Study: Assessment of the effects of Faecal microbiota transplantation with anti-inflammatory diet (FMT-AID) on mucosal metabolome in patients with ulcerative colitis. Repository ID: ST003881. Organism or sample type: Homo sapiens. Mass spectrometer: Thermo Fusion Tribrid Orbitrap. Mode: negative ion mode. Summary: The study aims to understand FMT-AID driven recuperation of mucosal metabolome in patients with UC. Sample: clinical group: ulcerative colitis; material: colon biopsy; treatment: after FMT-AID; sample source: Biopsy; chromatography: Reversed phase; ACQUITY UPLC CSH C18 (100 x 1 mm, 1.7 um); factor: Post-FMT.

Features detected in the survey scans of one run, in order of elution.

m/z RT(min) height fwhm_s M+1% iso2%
148.8793 3.59 1.1e4 31 - -
127.0400 3.59 1.1e4 11 - -
189.8580 3.59 1.1e4 12 - -
162.8390 3.62 3.4e4 59 - -
199.8811 3.62 2.7e4 40 - -
199.8995 3.62 2.2e4 89 - -
325.8626 3.62 2.2e4 87 - -
200.8510 3.62 2.2e4 26 - -
356.8311 3.62 1.7e4 85 - -
136.9097 3.62 1.7e4 87 - -
131.9155 3.62 1.6e4 126 - -
439.8891 3.62 1.6e4 49 - -
136.8630 3.62 1.2e4 28 - -
148.9496 3.62 1.1e4 64 - -
102.9568 3.65 1.0e5 136 - -
157.9009 3.65 9.7e4 56 - -
99.9258 3.65 9.5e4 128 - -
259.8164 3.65 4.1e4 58 - -
178.8804 3.65 3.4e4 51 - -
242.8519 3.65 3.0e4 38 - -
160.8927 3.65 3.0e4 110 - -
159.9793 3.65 1.8e4 85 - -
301.8348 3.65 1.8e4 37 - -
193.0354 3.65 1.4e4 101 - -
394.8914 3.65 1.3e4 47 - -
92.9279 3.65 1.2e4 19 - -
235.9192 3.65 1.1e4 44 - -
164.0352 3.65 1.1e4 19 - -
237.0915 3.68 1.4e5 10 - -
104.9538 3.68 3.6e4 78 - -
164.8954 3.68 1.7e4 124 - -
183.9131 3.68 1.5e4 89 - -
309.1025 3.68 1.2e4 28 - -
254.9266 3.68 1.1e4 42 - -
181.9471 3.68 1.1e4 42 - -
346.0564 3.71 2.3e5 33 - -
134.0471 3.71 1.9e5 14 - -
180.9731 3.71 6.1e4 87 - -
266.0898 3.71 6.1e4 10 - -
411.0125 3.71 5.7e4 10 - -
325.0727 3.71 3.7e4 10 - -
364.0567 3.71 2.9e4 16 - -
313.0927 3.71 2.5e4 9 - -
414.0439 3.71 2.3e4 30 - -
614.1376 3.71 2.2e4 9 - -
390.9549 3.71 2.0e4 9 - -
479.0003 3.71 1.5e4 7 - -
232.9148 3.71 1.1e4 28 - -
85.9464 3.71 1.1e4 17 - -
172.9579 3.71 1.1e4 14 - -
378.0982 3.74 1.6e5 12 13 -
127.0148 3.74 6.1e4 402 - -
267.0985 3.74 2.4e4 28 - -
400.0804 3.74 2.1e4 9 - -
364.0666 3.74 1.6e4 9 - -
400.2571 3.74 1.6e4 40 - -
158.9010 3.74 1.2e4 31 - -
289.0680 3.74 1.1e4 12 - -
347.0277 3.77 3.6e4 17 - -
544.2381 3.77 1.9e4 17 - -
451.1213 3.77 1.7e4 7 - -
628.0575 3.77 1.6e4 54 - -
400.9839 3.77 1.3e4 9 - -
384.0333 3.80 8.4e4 68 12 -
430.0387 3.80 3.2e4 58 - -
347.0526 3.80 3.2e4 49 - -
599.0982 3.80 1.4e4 21 - -
615.3117 3.80 1.3e4 16 - -
187.0724 3.80 1.2e4 16 - -
113.0607 3.80 1.0e4 26 - -
445.0079 3.83 9.9e4 30 - -
446.9659 3.83 9.6e4 28 13 18
445.0174 3.83 4.2e4 28 - -
432.0183 3.83 3.2e4 24 - -
305.0183 3.83 3.1e4 44 - -
513.9451 3.83 3.0e4 28 - -
491.9631 3.83 3.0e4 24 - -
347.0502 3.83 2.8e4 39 - -
384.9964 3.83 1.8e4 28 - -
166.9243 3.83 1.7e4 97 - -
160.0615 3.83 1.5e4 10 - -
690.0932 3.83 1.4e4 7 - -
710.0992 3.83 1.1e4 14 - -
445.9575 3.85 1.0e5 24 - -
237.0883 3.85 9.8e4 12 - -
437.0099 3.85 9.7e4 26 13 -
415.0279 3.85 7.9e4 28 - -
348.0379 3.85 6.8e4 26 - -
404.9991 3.85 5.7e4 24 - -
307.0341 3.85 5.1e4 30 - -
568.3110 3.85 4.7e4 14 - -
184.9857 3.85 4.6e4 142 - -
466.9898 3.85 4.1e4 28 - -
695.0885 3.85 3.8e4 16 - -
430.9929 3.85 3.5e4 28 - -
105.9603 3.85 2.8e4 60 - -
426.9811 3.85 2.1e4 23 - -
466.9994 3.85 1.9e4 31 - -
541.9458 3.85 1.9e4 31 - -
124.9913 3.85 1.9e4 79 - -
504.9973 3.85 1.8e4 26 - -
363.0484 3.85 1.7e4 73 - -
588.0761 3.85 1.6e4 23 - -
211.9180 3.85 1.5e4 21 - -
86.7598 3.85 1.2e4 16 - -
717.0708 3.85 1.2e4 12 - -
170.0458 3.85 1.0e4 16 - -
116.9300 3.88 9.6e4 108 - -
303.0554 3.88 7.2e4 12 - -
418.0305 3.88 6.9e4 16 - -
418.9800 3.88 5.0e4 16 - -
166.0144 3.88 4.5e4 100 - -
668.1109 3.88 3.2e4 14 - -
116.9306 3.88 2.7e4 32 - -
187.1088 3.88 2.4e4 10 - -
441.9707 3.88 1.5e4 14 - -
408.9511 3.88 1.4e4 35 - -
127.0400 3.88 1.1e4 12 - -
317.0995 3.91 7.6e4 16 - -
489.2322 3.91 6.7e4 14 - -
147.0661 3.91 2.5e4 16 - -
325.0325 3.94 1.9e5 12 8 27
403.0489 3.94 1.7e5 14 12 -
387.0235 3.94 9.4e4 11 - -
267.0619 3.94 9.1e4 7 - -
479.9840 3.94 6.4e4 11 - -
637.1034 3.94 4.9e4 11 - -
406.9918 3.94 4.9e4 12 - -
387.0328 3.94 3.0e4 12 - -
417.0002 3.94 2.1e4 7 - -
465.0195 3.94 1.8e4 9 - -
403.9650 3.94 1.4e4 9 - -
385.0099 3.97 1.6e5 9 - -
366.9992 3.97 1.4e5 9 - -
588.0663 3.97 1.1e5 7 - -
598.1510 3.97 1.1e5 7 - -
397.0319 3.97 9.5e4 11 - -
352.0515 3.97 9.3e4 12 - -
633.1209 3.97 9.1e4 9 - -
625.1245 3.97 8.9e4 9 - -
182.0458 3.97 7.4e4 11 - -
313.0794 3.97 6.1e4 9 - -
343.0900 3.97 5.7e4 9 - -
461.9789 3.97 4.9e4 12 - -
66.7682 3.97 4.9e4 11 - -
415.0048 3.97 4.5e4 11 - -
351.0353 3.97 4.2e4 11 - -
381.0547 3.97 4.2e4 9 - -
357.1057 3.97 4.0e4 9 - -
66.7688 3.97 4.0e4 9 - -
91.0049 3.97 3.3e4 16 - -
205.0353 3.97 3.3e4 28 - -
610.1258 3.97 2.8e4 11 - -
410.0013 3.97 2.5e4 9 - -
399.0255 3.97 2.2e4 11 - -
293.0703 3.97 2.1e4 11 - -
256.9554 3.97 1.3e4 93 - -
428.9867 3.97 1.3e4 7 - -
596.1716 4.00 2.3e5 7 - -
328.0902 4.00 2.3e5 9 - -
586.1427 4.00 1.6e5 7 - -
572.1477 4.00 1.6e5 7 - -
268.0712 4.00 1.5e5 11 - -
630.1324 4.00 9.4e4 11 24 -
380.0522 4.00 8.9e4 9 - -
613.1617 4.00 7.1e4 7 - -
267.0872 4.00 7.0e4 9 - -
283.0816 4.00 6.8e4 9 - -
401.9677 4.00 4.3e4 11 - -
150.0419 4.00 4.0e4 7 - -
302.1356 4.00 2.5e4 9 - -
89.0255 4.00 1.7e4 23 - -
318.0613 4.03 2.1e5 9 - -
345.0804 4.03 1.2e5 9 - -
414.1271 4.03 9.5e4 7 - -
421.0981 4.03 8.0e4 5 - -
235.0823 4.03 7.5e4 9 - -
427.0073 4.03 5.8e4 9 - -
380.0605 4.03 4.4e4 18 - -
400.0206 4.03 4.2e4 9 - -
418.0596 4.03 3.5e4 9 - -
558.3264 4.03 3.2e4 16 - -
340.0431 4.03 3.1e4 9 - -
336.0587 4.03 2.3e4 11 - -
402.0339 4.03 1.6e4 7 - -
320.0728 4.03 1.3e4 25 - -
652.1147 4.03 1.2e4 7 - -
173.0453 4.03 1.0e4 37 - -
199.0222 4.06 1.5e5 7 - -
87.0449 4.06 1.4e5 7 - -
275.9573 4.06 7.8e4 9 - -
153.0167 4.06 7.7e4 9 - -
213.9574 4.06 7.5e4 7 - -
113.0242 4.06 6.5e4 12 - -
240.0513 4.06 6.2e4 28 - -
230.9600 4.06 6.2e4 7 - -
221.0042 4.06 5.2e4 7 - -
110.0246 4.06 1.9e4 40 - -
251.1038 4.06 1.2e4 11 - -
192.0334 4.09 8.7e4 18 - -
419.9882 4.09 6.4e4 30 - -
372.9739 4.09 4.2e4 16 - -
557.2694 4.09 2.4e4 7 - -
627.0863 4.12 2.3e5 11 19 -
207.0773 4.12 1.5e5 9 - -
190.0507 4.12 1.1e5 9 - -
313.0394 4.12 8.5e4 9 - -
275.0650 4.12 6.3e4 9 - -
649.0682 4.12 3.6e4 9 - -
117.9190 4.12 3.6e4 142 - -
452.1679 4.12 2.5e4 9 - -
440.9617 4.12 2.4e4 39 - -
347.0300 4.12 2.3e4 10 - -
404.0149 4.12 2.3e4 19 - -
418.0973 4.12 2.2e4 14 - -
144.0452 4.12 2.1e4 12 - -
121.9043 4.12 1.2e4 9 - -
449.0968 4.12 1.2e4 19 - -
347.0237 4.12 1.1e4 10 - -
219.9310 4.12 1.0e4 17 - -
260.0234 4.15 8.6e4 16 13 -
142.9136 4.15 7.2e4 14 - -
113.9262 4.15 5.8e4 144 - -
411.1888 4.15 4.3e4 10 - -
122.0246 4.15 4.1e4 199 - -
410.0317 4.15 4.1e4 19 - -
174.0405 4.15 3.4e4 14 - -
102.9485 4.15 3.2e4 23 - -
714.3800 4.15 3.1e4 7 - -
440.0120 4.15 2.8e4 35 - -
215.1400 4.15 2.5e4 14 - -
409.1368 4.15 2.5e4 7 - -
441.9701 4.15 1.8e4 16 - -
363.0348 4.15 1.8e4 31 - -
231.8710 4.15 1.6e4 16 - -
317.0451 4.15 1.6e4 10 - -
408.1524 4.15 1.5e4 14 - -
275.9185 4.15 1.4e4 17 - -
190.9281 4.18 2.2e5 21 - -
173.9259 4.18 1.7e5 16 11 -
158.9783 4.18 1.4e5 14 11 11
225.8970 4.18 1.3e5 16 - -
146.9383 4.18 1.2e5 23 - -
369.1303 4.18 1.0e5 9 - -
218.0490 4.18 1.0e5 7 - -
130.9440 4.18 1.0e5 23 - -
186.9034 4.18 9.7e4 14 - -
164.9472 4.18 7.7e4 14 - -
164.9569 4.18 6.8e4 202 - -
241.8824 4.18 6.6e4 16 - -
192.9286 4.18 6.3e4 14 - -
303.9135 4.18 6.0e4 14 - -
197.9021 4.18 4.8e4 16 - -
101.9337 4.18 4.6e4 142 - -
101.9410 4.18 4.6e4 12 - -
261.8510 4.18 4.5e4 14 - -
163.8971 4.18 4.4e4 12 - -
369.5901 4.18 4.2e4 10 - -
275.8796 4.18 4.2e4 14 - -
258.9158 4.18 4.1e4 21 - -
119.9073 4.18 4.0e4 12 - -
412.2566 4.18 3.7e4 10 - -
157.0116 4.18 3.6e4 14 - -
453.0757 4.18 3.6e4 14 - -
146.9231 4.18 3.0e4 14 - -
153.8682 4.18 3.0e4 16 - -
310.9310 4.18 2.6e4 12 - -
93.0078 4.18 2.3e4 443 - -
260.9163 4.18 2.2e4 12 - -
154.9184 4.18 2.2e4 14 - -
155.8653 4.18 2.2e4 14 - -
201.9059 4.18 2.2e4 14 - -
309.8699 4.18 2.1e4 16 - -
267.8478 4.18 2.1e4 12 - -
307.8559 4.18 2.0e4 17 - -
291.8649 4.18 2.0e4 14 - -
221.8422 4.18 2.0e4 16 - -
384.0330 4.18 1.9e4 66 - -
98.9391 4.18 1.9e4 137 - -
491.9625 4.18 1.9e4 12 - -
213.8795 4.18 1.8e4 16 - -
197.0581 4.18 1.7e4 14 - -
204.9421 4.18 1.7e4 10 - -
216.9092 4.18 1.7e4 14 - -
130.9833 4.18 1.7e4 9 - -
165.8940 4.18 1.6e4 7 - -
175.9591 4.18 1.6e4 14 - -
138.9873 4.18 1.5e4 9 - -
240.9027 4.18 1.4e4 17 - -
237.9075 4.18 1.4e4 14 - -
426.9804 4.18 1.4e4 12 - -
175.0246 4.18 1.4e4 23 - -
161.9133 4.18 1.4e4 10 - -
365.8835 4.18 1.3e4 9 - -
233.9466 4.18 1.3e4 10 - -
309.8563 4.18 1.3e4 9 - -
178.9487 4.18 1.2e4 7 - -
372.1065 4.18 1.2e4 7 - -
188.9327 4.18 1.2e4 17 - -
292.1402 4.18 1.1e4 7 - -
652.0817 4.18 1.0e4 36 - -
251.0784 4.21 2.2e5 5 - -
346.0557 4.21 2.1e5 24 - -
132.9234 4.21 1.7e5 142 - -
213.0436 4.21 9.7e4 19 - -
242.9434 4.21 9.1e4 14 - -
437.0093 4.21 7.1e4 12 - -
229.8740 4.21 6.8e4 16 - -
248.9603 4.21 6.7e4 12 - -
360.9708 4.21 6.6e4 18 - -
445.9569 4.21 6.4e4 14 - -
441.0874 4.21 5.8e4 5 - -
497.1138 4.21 5.5e4 7 - -
415.0274 4.21 5.2e4 14 - -
335.8910 4.21 4.8e4 14 - -
371.9010 4.21 4.6e4 12 - -
355.2349 4.21 4.6e4 9 - -
740.1881 4.21 4.1e4 12 - -
465.1030 4.21 3.4e4 7 - -
353.8960 4.21 3.3e4 14 - -
265.8508 4.21 3.1e4 14 - -
472.2524 4.21 3.1e4 9 - -
351.1309 4.21 2.9e4 9 - -
465.1739 4.21 2.8e4 10 - -
447.1192 4.21 2.4e4 7 - -
238.9127 4.21 2.2e4 16 - -
211.9177 4.21 2.2e4 17 - -
326.9032 4.21 2.2e4 16 - -
315.8333 4.21 2.2e4 14 - -
432.0175 4.21 2.1e4 10 - -
280.8254 4.21 2.0e4 14 - -
466.9894 4.21 1.9e4 16 - -
513.9444 4.21 1.9e4 14 - -
414.0431 4.21 1.8e4 23 - -
283.9030 4.21 1.8e4 112 - -
375.8779 4.21 1.7e4 9 - -
289.8853 4.21 1.7e4 16 - -
187.0721 4.21 1.6e4 17 - -
299.9190 4.21 1.6e4 16 - -
236.8858 4.21 1.6e4 16 - -
143.9351 4.21 1.5e4 12 - -
211.0011 4.21 1.5e4 26 - -
448.9645 4.21 1.5e4 14 - -
236.8777 4.21 1.5e4 23 - -
277.8765 4.21 1.5e4 14 - -
379.0566 4.21 1.4e4 37 - -
695.0873 4.21 1.4e4 16 - -
199.8991 4.21 1.4e4 16 - -
224.9211 4.21 1.4e4 16 - -
536.8226 4.21 1.3e4 19 - -
329.8384 4.21 1.3e4 10 - -
504.9965 4.21 1.3e4 10 - -
288.8571 4.21 1.3e4 9 - -
420.8408 4.21 1.2e4 10 - -
219.9512 4.21 1.2e4 17 - -
238.8745 4.21 1.1e4 12 - -
257.0776 4.24 7.9e4 5 - -
320.0728 4.24 6.6e4 7 - -
303.0832 4.24 6.6e4 5 - -
255.8219 4.24 6.5e4 17 - -
332.0735 4.24 6.4e4 7 - -
231.0441 4.24 5.1e4 10 - -
475.1318 4.24 4.5e4 7 - -
137.0353 4.24 2.7e4 7 - -
265.1190 4.24 1.8e4 12 - -
146.0454 4.26 2.0e5 7 - -
124.0070 4.26 1.5e5 7 - -
160.8416 4.26 1.4e5 7 - -
225.0612 4.26 1.2e5 17 - -
162.8386 4.26 1.2e5 7 - -
181.0717 4.26 1.0e5 245 7 -
132.0298 4.26 7.0e4 7 - -
243.0618 4.26 6.9e4 7 - -
306.0574 4.26 4.5e4 9 - -
197.8075 4.26 4.4e4 12 - -
215.8682 4.26 4.2e4 16 - -
289.0673 4.26 4.2e4 12 - -
179.0558 4.26 4.0e4 26 - -
298.8074 4.26 3.8e4 157 - -
207.8363 4.26 3.7e4 10 - -
217.8652 4.26 3.6e4 14 - -
205.8392 4.26 3.6e4 10 - -
195.8105 4.26 3.4e4 16 - -
384.9958 4.26 2.3e4 16 - -
358.0180 4.26 2.2e4 14 - -
259.8159 4.26 2.1e4 16 - -
327.0096 4.26 1.7e4 10 - -
140.0114 4.29 6.6e4 16 - -
187.8605 4.29 1.4e4 14 - -
193.0353 4.29 1.3e4 303 - -
207.9988 4.29 1.2e4 12 - -
136.9094 4.29 1.2e4 12 - -
433.1223 4.32 4.6e4 10 - -
209.0666 4.32 1.8e4 116 - -
116.0715 4.32 1.4e4 33 - -
279.0982 4.35 8.7e4 10 16 -
486.2202 4.35 5.0e4 7 - -
112.0514 4.35 1.0e4 24 - -
115.0400 4.38 5.8e4 469 - -
495.1842 4.38 2.2e4 10 - -
